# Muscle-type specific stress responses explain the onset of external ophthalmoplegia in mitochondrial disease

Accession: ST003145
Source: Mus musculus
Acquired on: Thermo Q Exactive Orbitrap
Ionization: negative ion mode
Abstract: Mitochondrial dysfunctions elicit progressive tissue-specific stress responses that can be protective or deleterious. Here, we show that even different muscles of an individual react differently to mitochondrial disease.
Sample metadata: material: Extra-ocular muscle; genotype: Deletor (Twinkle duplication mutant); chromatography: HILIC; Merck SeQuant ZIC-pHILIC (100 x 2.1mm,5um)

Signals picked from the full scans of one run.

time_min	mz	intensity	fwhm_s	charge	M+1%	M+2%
9.34	114.056	2.8e6	12	-	-	-
9.34	203.092	2.7e5	16	-	-	-
9.34	208.986	2.5e5	35	-	-	-
9.36	197.808	1.0e6	5	-	-	-
9.36	287.052	7.1e5	13	-	-	-
9.36	187.038	6.5e5	10	-	-	-
9.36	195.811	6.2e5	10	-	-	-
9.36	199.805	4.6e5	9	-	-	-
9.36	59.025	2.4e5	24	-	-	-
9.38	181.029	1.3e6	14	-	-	-
9.40	189.035	2.3e5	13	-	-	-
9.43	173.082	1.5e6	12	-	-	-
9.43	226.996	1.3e6	33	-	-	-
9.43	228.993	5.0e5	15	-	-	-
9.43	217.108	4.1e5	8	-	-	-
9.43	163.025	3.0e5	20	-	-	-
9.45	335.099	4.5e5	7	-	-	-
9.45	134.895	3.3e5	20	-	-	-
9.47	98.967	5.0e6	12	-	-	-
9.47	282.084	1.2e6	14	-	-	-
9.47	165.040	6.2e5	9	-	-	-
9.49	180.067	4.9e6	14	1	10	-
9.49	174.041	5.8e5	8	-	-	-
9.49	318.061	5.4e5	9	-	-	-
9.49	226.012	3.3e5	30	-	-	-
9.49	132.868	3.3e5	42	-	-	-
9.51	211.001	4.8e5	12	-	-	-
9.51	143.902	3.3e5	14	-	-	-
9.51	206.031	1.4e5	8	-	-	-
9.53	359.048	5.9e5	7	-	-	-
9.53	377.059	3.8e5	8	-	-	-
9.55	164.039	3.9e5	13	-	-	-
9.55	305.045	2.5e5	8	-	-	-
9.55	149.046	2.2e5	12	-	-	-
9.55	413.072	2.1e5	10	-	-	-
9.55	103.040	1.7e5	12	-	-	-
9.57	60.980	5.3e6	5	-	-	-
9.57	61.006	2.4e6	6	-	-	-
9.57	335.050	9.3e5	10	-	-	-
9.57	279.053	4.2e5	8	-	-	-
9.57	271.067	2.7e5	6	-	-	-
9.57	152.872	2.4e5	29	-	-	-
9.57	160.842	1.9e5	12	-	-	-
9.59	197.022	6.8e5	10	-	-	-
9.59	303.058	6.1e5	12	-	-	-
9.59	75.009	4.2e5	12	-	-	-
9.59	246.057	2.3e5	22	-	-	-
9.59	125.001	2.2e5	17	-	-	-
9.61	60.980	4.7e6	5	-	-	-
9.61	319.241	5.6e5	17	-	-	-
9.61	134.865	2.5e5	14	-	-	-
9.61	202.998	2.5e5	7	-	-	-
9.61	168.018	2.4e5	9	-	-	-
9.61	189.004	2.0e5	24	-	-	-
9.63	61.006	3.8e6	9	-	-	-
9.63	245.043	3.6e6	13	1	9	11
9.63	87.045	2.0e5	7	-	-	-
9.65	201.077	6.9e5	12	-	-	-
9.65	203.092	4.7e5	13	-	-	-
9.65	154.869	2.7e5	20	-	-	-
9.65	143.071	1.7e5	16	-	-	-
9.65	171.043	1.6e5	19	-	-	-
9.67	70.946	2.3e5	17	-	-	-
9.67	96.996	1.6e5	8	-	-	-
9.67	74.025	1.3e5	9	-	-	-
9.69	71.014	3.2e5	35	-	-	-
9.71	196.075	4.8e6	12	1	9	36
9.71	146.082	2.3e6	12	1	8	-
9.71	101.025	2.0e6	9	-	-	-
9.71	173.009	1.3e6	29	-	-	-
9.71	232.051	2.8e5	7	-	-	-
9.71	357.180	1.5e5	6	-	-	-
9.73	165.040	1.6e6	12	-	-	-
9.73	129.019	1.4e6	22	-	-	-
9.73	260.114	2.7e5	13	-	-	-
9.73	204.088	2.3e5	8	-	-	-
9.74	222.098	3.9e6	14	1	11	-
9.74	179.056	6.6e5	15	-	-	-
9.74	117.020	4.4e5	24	-	-	-
9.74	191.067	2.9e5	10	-	-	-
9.74	236.078	2.8e5	12	-	-	-
9.74	217.108	1.9e5	10	-	-	-
9.76	61.006	5.3e6	7	-	-	-
9.76	215.033	2.7e6	12	1	9	32
9.76	403.555	3.6e5	8	-	-	-
9.76	192.023	3.3e5	33	-	-	-
9.76	160.098	2.6e5	12	-	-	-
9.76	254.698	2.4e5	9	-	-	-
9.76	119.035	2.3e5	29	-	-	-
9.76	161.009	1.9e5	8	-	-	-
9.78	139.985	2.0e6	14	-	-	-
9.78	173.093	9.1e5	12	-	-	-
9.78	141.980	2.6e5	8	-	-	-
9.80	145.014	9.0e5	17	-	-	-
9.80	241.217	1.6e5	22	-	-	-
9.82	272.054	3.2e5	14	-	-	-
9.82	193.027	2.7e5	8	-	-	-
9.86	383.115	4.0e5	12	-	-	-
9.86	129.092	2.1e5	20	-	-	-
9.86	79.958	1.8e5	15	-	-	-
